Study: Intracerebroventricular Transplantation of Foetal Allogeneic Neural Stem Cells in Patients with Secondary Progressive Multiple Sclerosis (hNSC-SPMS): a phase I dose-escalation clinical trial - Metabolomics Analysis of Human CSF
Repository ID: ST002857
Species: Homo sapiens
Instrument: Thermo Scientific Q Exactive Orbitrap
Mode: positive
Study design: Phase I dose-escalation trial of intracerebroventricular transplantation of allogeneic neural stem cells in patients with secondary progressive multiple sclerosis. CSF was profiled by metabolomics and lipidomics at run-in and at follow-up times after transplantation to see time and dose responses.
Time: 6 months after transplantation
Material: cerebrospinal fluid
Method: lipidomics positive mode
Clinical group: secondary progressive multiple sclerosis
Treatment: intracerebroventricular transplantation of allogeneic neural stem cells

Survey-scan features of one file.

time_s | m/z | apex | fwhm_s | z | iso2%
141 | 589.0984 | 7.7e4 | 10 | - | -
141 | 417.0166 | 3.2e4 | 9 | - | -
142 | 475.1853 | 1.4e5 | 6 | - | -
142 | 415.3412 | 1.1e5 | 6 | - | -
142 | 491.1253 | 1.1e5 | 7 | - | -
142 | 567.1183 | 1.1e5 | 6 | - | -
142 | 655.1031 | 9.8e4 | 7 | - | -
142 | 656.1055 | 6.8e4 | 9 | - | -
142 | 586.1503 | 6.8e4 | 16 | - | -
142 | 585.1140 | 4.1e4 | 7 | - | -
143 | 781.1880 | 1.7e5 | 6 | - | -
143 | 281.0428 | 1.4e5 | 6 | - | -
143 | 627.7611 | 1.1e5 | 10 | - | -
143 | 684.2581 | 1.0e5 | 7 | - | -
143 | 209.0288 | 6.7e4 | 5 | - | -
143 | 599.1116 | 4.8e4 | 11 | - | -
143 | 228.2319 | 4.0e4 | 10 | - | -
144 | 173.1286 | 4.7e4 | 101 | - | -
144 | 324.0744 | 3.1e4 | 14 | - | -
147 | 341.3052 | 5.0e4 | 18 | - | -
148 | 310.3104 | 1.3e5 | 9 | - | -
148 | 779.2114 | 1.2e5 | 4 | - | -
148 | 381.2975 | 1.0e5 | 6 | - | -
148 | 819.2361 | 8.9e4 | 5 | - | -
148 | 821.2343 | 6.1e4 | 5 | - | -
148 | 412.0937 | 3.2e4 | 28 | - | -
149 | 598.1143 | 4.6e4 | 17 | - | -
151 | 716.2282 | 2.4e5 | 8 | 1 | 48
151 | 447.3466 | 1.2e5 | 10 | 1 | -
151 | 507.1568 | 1.1e5 | 8 | 1 | -
151 | 596.2239 | 1.0e5 | 9 | - | -
151 | 589.1217 | 8.5e4 | 5 | - | -
151 | 597.2232 | 7.0e4 | 15 | - | -
151 | 238.0789 | 4.4e4 | 6 | - | -
151 | 450.0958 | 3.0e4 | 5 | - | -
151 | 337.0751 | 2.5e4 | 30 | - | -
152 | 507.0663 | 1.8e5 | 6 | 1 | -
152 | 491.0347 | 1.8e5 | 5 | 1 | -
152 | 651.1015 | 1.3e5 | 6 | 1 | 52
152 | 579.1963 | 1.1e5 | 6 | - | -
